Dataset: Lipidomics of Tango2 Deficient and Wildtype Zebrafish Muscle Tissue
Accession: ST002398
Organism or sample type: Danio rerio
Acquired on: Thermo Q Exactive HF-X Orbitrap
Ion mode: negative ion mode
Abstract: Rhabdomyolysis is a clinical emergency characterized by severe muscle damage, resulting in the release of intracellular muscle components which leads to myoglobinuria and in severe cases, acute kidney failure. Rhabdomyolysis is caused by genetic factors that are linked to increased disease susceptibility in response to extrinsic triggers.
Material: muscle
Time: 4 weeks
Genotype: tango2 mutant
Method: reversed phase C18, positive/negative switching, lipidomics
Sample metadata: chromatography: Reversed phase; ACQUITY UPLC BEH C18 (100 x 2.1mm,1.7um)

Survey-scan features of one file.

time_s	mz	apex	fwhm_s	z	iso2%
737	895.6933	1.2e6	7	1	-
737	692.5785	1.0e6	7	1	-
737	906.6822	6.2e5	8	-	-
737	878.5001	5.0e5	102	-	-
737	826.5625	4.3e5	21	-	-
737	816.5773	4.2e5	11	-	-
737	846.0826	3.5e5	8	-	-
737	858.5287	3.1e5	8	-	-
739	840.6505	1.2e6	9	1	-
739	1187.7534	6.2e5	42	-	-
739	301.6894	4.8e5	28	-	-
739	984.7416	3.8e5	8	-	-
739	878.5947	2.7e5	16	-	-
739	228.9893	2.2e5	10	-	-
740	678.6062	1.7e6	13	1	-
740	632.6007	1.7e6	13	1	-
740	814.6371	1.3e6	13	1	-
740	788.6186	9.0e5	12	1	-
740	733.7086	7.2e5	9	-	-
740	851.6449	5.5e5	12	-	-
740	903.7204	5.1e5	11	-	-
740	668.5786	4.7e5	9	-	-
740	865.5809	3.7e5	16	1	-
740	889.8254	3.1e5	8	1	-
741	664.6269	3.3e6	6	1	-
741	875.6607	2.2e6	12	1	-
741	990.7176	1.9e6	6	1	20
741	773.7416	1.6e6	17	1	-
741	791.7511	1.6e6	8	1	-
741	630.5867	1.5e6	6	-	-
741	1016.7366	1.4e6	6	1	-
741	1337.8710	1.4e6	6	1	-
741	826.6827	1.2e6	6	-	-
741	423.4220	1.2e6	6	-	-
741	700.6047	7.0e5	9	-	-
741	988.7071	5.8e5	5	-	-
741	584.2645	5.3e5	6	-	-
741	703.7002	5.2e5	8	-	-
741	757.7472	4.2e5	22	-	-
741	764.5247	4.0e5	61	-	-
741	846.8031	3.7e5	6	-	-
741	718.5403	3.4e5	27	-	-
741	956.7189	2.9e5	5	-	-
741	738.5113	2.6e5	15	-	-
741	761.7413	2.5e5	11	-	-
743	958.7261	2.7e6	7	1	-
743	907.6866	2.7e6	8	1	26
743	893.6105	1.6e6	8	1	-
743	710.6333	1.4e6	6	1	-
743	731.4504	1.4e6	7	1	69
743	364.3596	1.4e6	7	-	-
743	676.5909	1.3e6	6	1	-
743	1004.7296	1.1e6	5	1	-
743	897.6029	9.4e5	8	1	-
743	669.5822	8.7e5	9	1	-
743	933.5806	6.9e5	9	1	-
743	926.6912	6.3e5	9	1	85
743	831.7849	6.0e5	16	-	-
743	850.7011	5.1e5	8	1	-
743	863.6131	4.5e5	16	-	-
743	901.8256	3.0e5	13	-	-
744	642.5621	2.6e6	7	1	36
744	630.5602	7.6e5	7	-	-
744	293.1796	7.3e5	108	-	-
744	591.5849	6.3e5	7	-	-
744	866.6699	4.8e5	16	-	-
744	658.6156	3.5e5	12	-	-
744	856.5160	3.4e5	51	-	-
744	1004.6725	3.0e5	9	-	-
744	539.0324	2.8e5	13	-	-
745	962.6905	1.9e6	8	1	-
745	902.6689	8.5e5	7	-	-
745	805.7687	7.8e5	12	1	-
745	822.6886	7.7e5	9	1	-
745	694.6383	6.2e5	11	1	-
745	857.6386	5.2e5	5	-	-
745	868.6910	5.2e5	11	-	-
745	627.5619	3.9e5	5	-	-
745	1365.9813	3.1e5	24	-	-
745	320.9967	2.8e5	50	-	-
745	759.7605	2.6e5	12	-	-
747	787.7575	2.3e6	8	1	-
747	638.6135	2.2e6	7	1	-
747	836.6463	2.2e6	7	1	30
747	824.6216	2.0e6	8	1	-
747	668.6215	1.8e6	12	1	-
747	789.7721	1.4e6	9	1	-
747	684.6175	1.1e6	7	1	-
747	810.6890	9.9e5	4	-	-
747	974.7024	9.6e5	5	-	-
747	819.7845	7.7e5	7	-	-
747	898.6954	6.8e5	8	-	-
747	959.6563	6.7e5	5	-	-
747	674.5879	5.9e5	8	-	-
747	991.9071	4.4e5	5	-	-
747	871.8165	3.3e5	5	-	-
747	680.0286	3.2e5	43	-	-
747	299.9193	3.1e5	29	-	-
747	415.0178	2.4e5	28	-	-
748	835.6491	2.5e6	7	-	-
748	1011.8744	1.9e6	8	1	27
748	863.6696	1.7e6	8	-	-
748	850.6400	1.3e6	12	-	-
748	666.6061	7.8e5	11	-	-
748	1028.8696	6.6e5	13	-	-
748	662.6112	5.1e5	5	-	-
748	1032.6149	5.0e5	5	-	-
748	1001.8452	5.0e5	8	-	-
748	1691.3785	4.3e5	9	1	-
748	704.5978	4.3e5	11	-	-
748	494.1067	4.1e5	70	-	-
748	440.9969	3.0e5	29	-	-
748	1213.7699	2.6e5	24	-	-
748	423.0069	2.2e5	17	-	-
749	862.5951	9.1e5	31	-	-
749	820.6455	8.6e5	7	1	-
749	216.9892	4.3e5	9	-	-
749	232.9318	3.4e5	16	-	-
749	848.5492	2.4e5	8	-	-
751	948.6832	1.8e6	11	1	35
751	689.6838	1.4e6	9	-	-
751	786.6046	1.1e6	9	1	-
751	784.6694	1.1e6	5	-	-
751	1026.7579	6.1e5	7	-	-
751	449.4371	5.5e5	12	-	-
751	1000.7414	5.4e5	7	-	-
751	1002.7566	4.9e5	8	1	-
751	680.6195	2.6e5	11	-	-
752	958.7056	1.6e6	5	1	-
752	495.4798	9.3e5	7	-	-
752	1066.7538	7.8e5	5	1	-
752	714.6235	3.9e5	11	-	-
752	862.5217	2.7e5	7	-	-
753	904.6598	3.2e6	7	1	46
753	931.6795	2.2e6	7	-	-
753	678.6430	1.9e6	5	1	-
753	982.6750	1.3e6	5	-	-
753	636.5969	1.1e6	7	-	-
753	724.6501	9.6e5	5	-	-
753	829.7006	6.9e5	8	-	-
753	1102.6274	5.5e5	5	-	-
753	832.7033	3.7e5	9	-	-
755	654.6061	3.3e6	7	1	-
755	608.6006	2.5e6	7	1	-
755	730.5785	2.0e6	7	1	24
755	1437.8904	1.3e6	17	1	-
755	884.7274	8.4e5	8	-	-
755	966.7035	7.6e5	5	-	-
755	801.7716	6.1e5	15	1	-
755	784.3883	6.1e5	7	-	-
755	892.7255	5.4e5	7	-	-
755	863.6094	5.3e5	38	-	-
755	782.3921	5.2e5	5	-	-
755	1784.3760	5.0e5	5	-	-
755	885.5527	4.7e5	49	-	-
755	1465.9761	4.3e5	45	-	-
755	1212.7569	2.7e5	11	-	-
755	324.9908	2.5e5	20	-	-
756	652.6270	3.0e6	12	1	10
756	842.6753	2.8e6	7	1	-
756	1092.7673	2.3e6	7	1	-
756	832.6494	1.9e6	7	1	47
756	698.6321	1.3e6	12	1	-
756	1032.7446	9.6e5	7	1	-
756	920.6919	9.5e5	7	-	-
756	688.6043	5.4e5	7	-	-
756	716.6205	4.2e5	9	-	-
756	895.1363	3.3e5	15	-	-
756	395.0116	2.6e5	24	-	-
757	802.6368	2.6e6	5	1	-
757	758.6064	2.0e6	11	1	-
757	880.6835	1.9e6	9	1	15
757	535.5473	1.3e6	8	-	-
757	878.6425	1.1e6	8	1	-
757	883.6936	8.8e5	5	-	-
757	956.6598	8.3e5	5	-	-
757	845.7995	7.0e5	34	1	-
757	762.5103	4.9e5	32	-	-
757	367.0351	2.8e5	11	-	-
757	715.6216	2.8e5	13	-	-
757	704.7026	2.6e5	7	-	-
757	726.6497	2.5e5	8	-	-
757	218.9800	2.4e5	17	-	-
759	972.7408	3.3e6	7	1	-
759	921.7010	2.1e6	8	1	-
759	690.6068	1.4e6	7	-	-
759	1018.7448	1.1e6	7	-	-
759	907.6247	7.8e5	7	-	-
759	911.6172	6.7e5	8	-	-
759	1007.7378	6.5e5	5	-	-
759	873.8308	4.7e5	43	-	-
759	861.6001	2.9e5	19	-	-
759	733.7088	2.7e5	8	-	-
760	898.7001	1.3e6	7	1	-
760	966.7208	1.3e6	7	1	-
760	788.6762	1.1e6	8	-	-
760	875.6809	9.7e5	8	-	-
760	644.6017	7.7e5	5	-	-
760	862.5590	4.3e5	36	-	-
760	281.2490	3.3e5	11	-	-
